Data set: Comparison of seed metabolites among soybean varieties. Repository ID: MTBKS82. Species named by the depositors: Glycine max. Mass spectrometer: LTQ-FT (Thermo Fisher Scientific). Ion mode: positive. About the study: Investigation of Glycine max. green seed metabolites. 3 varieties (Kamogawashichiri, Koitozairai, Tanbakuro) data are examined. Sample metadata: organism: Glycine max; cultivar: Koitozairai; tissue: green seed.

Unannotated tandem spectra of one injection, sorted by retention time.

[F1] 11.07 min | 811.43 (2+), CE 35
308.24 3
439.15 2
456.30 2
665.83 9
666.60 10
679.85 29
680.56 29
722.65 11
723.57 4
727.69 6
736.63 100
737.48 16
738.12 7
788.13 16
789.11 7
793.22 5
794.03 5
994.46 4
995.50 2
1065.55 7
1066.54 5
1067.48 2
1164.56 18
1165.58 10
1166.60 3
1221.69 5
1222.64 5
1223.68 2

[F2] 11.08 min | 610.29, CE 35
174.08 2
192.26 2
195.15 17
196.13 2
236.23 8
336.37 2
353.37 2
365.31 17
366.37 4
367.54 1
368.34 10
369.36 2
395.34 4
397.19 100
398.29 31
399.34 5
404.37 2
436.12 14
437.21 3
448.29 93
449.28 21
450.37 7
577.27 23
578.31 6
579.49 2
580.25 1
592.24 6
593.53 2

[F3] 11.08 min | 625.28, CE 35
195.20 6
274.43 2
287.87 1
321.34 2
331.23 1
354.19 2
363.45 2
364.41 2
380.20 1
381.31 7
382.29 3
395.37 23
396.51 2
398.15 1
411.22 4
412.33 3
413.27 35
414.38 12
448.31 2
450.20 3
478.24 2
542.71 2
593.33 11
594.24 3
605.38 1
607.38 100
608.49 35
609.47 1

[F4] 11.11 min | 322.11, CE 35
158.14 6
175.14 2
176.17 11
193.09 100
194.14 7
233.20 5
304.16 6
305.21 1

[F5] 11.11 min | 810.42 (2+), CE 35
421.34 6
555.41 4
666.15 19
667.10 10
671.30 3
680.04 96
681.11 23
722.61 27
723.44 7
727.69 11
736.47 100
737.13 79
738.03 9
780.24 3
788.03 17
788.92 12
793.20 13
794.15 6
994.55 7
995.66 4
1065.51 11
1066.53 9
1164.60 31
1165.56 20
1166.61 6
1221.66 13
1222.65 10
1223.63 3

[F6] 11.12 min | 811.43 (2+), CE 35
421.27 3
456.48 2
666.06 17
667.14 4
671.22 3
680.14 59
681.05 10
682.10 3
722.65 14
723.77 4
727.84 6
728.61 2
736.60 100
737.66 21
788.20 15
789.01 3
792.68 3
793.54 6
794.47 2
994.51 5
1065.52 10
1066.67 4
1164.56 19
1165.62 11
1166.57 4
1221.61 8
1222.64 7
1223.66 3

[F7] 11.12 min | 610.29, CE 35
174.06 3
195.10 14
196.22 2
224.22 5
236.31 7
336.24 3
365.25 14
366.45 4
368.35 10
380.13 2
381.31 3
395.33 7
396.41 6
397.30 100
398.27 26
399.19 2
404.24 2
413.27 2
434.26 2
436.24 16
437.37 4
448.25 95
449.28 21
450.29 4
577.39 21
578.30 9
579.48 2
591.57 3

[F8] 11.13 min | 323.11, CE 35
158.00 5
175.13 3
176.14 11
193.07 100
194.07 8
195.16 5
233.09 5
268.26 4
304.17 6
305.11 1

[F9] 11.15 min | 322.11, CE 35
158.06 6
175.06 3
176.14 12
177.12 1
193.18 100
194.15 6
215.14 1
233.12 4
304.15 5

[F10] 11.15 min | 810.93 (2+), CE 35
308.14 4
439.26 3
666.19 18
667.12 5
680.12 60
681.20 8
722.40 12
723.18 8
727.50 4
728.11 4
736.63 100
737.61 17
738.64 3
780.41 2
788.15 13
789.09 5
792.87 3
793.78 7
994.59 4
995.67 3
1065.50 10
1066.39 4
1164.59 17
1165.66 13
1166.72 4
1221.70 8
1222.65 4
1223.66 2

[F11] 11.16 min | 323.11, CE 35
158.08 5
175.06 3
176.09 11
177.12 2
193.05 100
194.05 8
195.16 4
233.12 4
268.28 3
304.10 5
305.20 1

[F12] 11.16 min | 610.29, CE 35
174.22 3
192.21 2
195.07 15
196.13 2
224.27 2
236.09 8
336.27 2
365.32 15
366.31 5
368.25 10
369.23 2
380.38 3
395.41 2
397.24 100
398.28 23
399.40 4
434.28 3
436.24 12
437.22 3
448.29 96
449.30 22
450.32 3
577.33 25
578.34 7
579.39 2
591.47 3
592.34 3
593.32 2
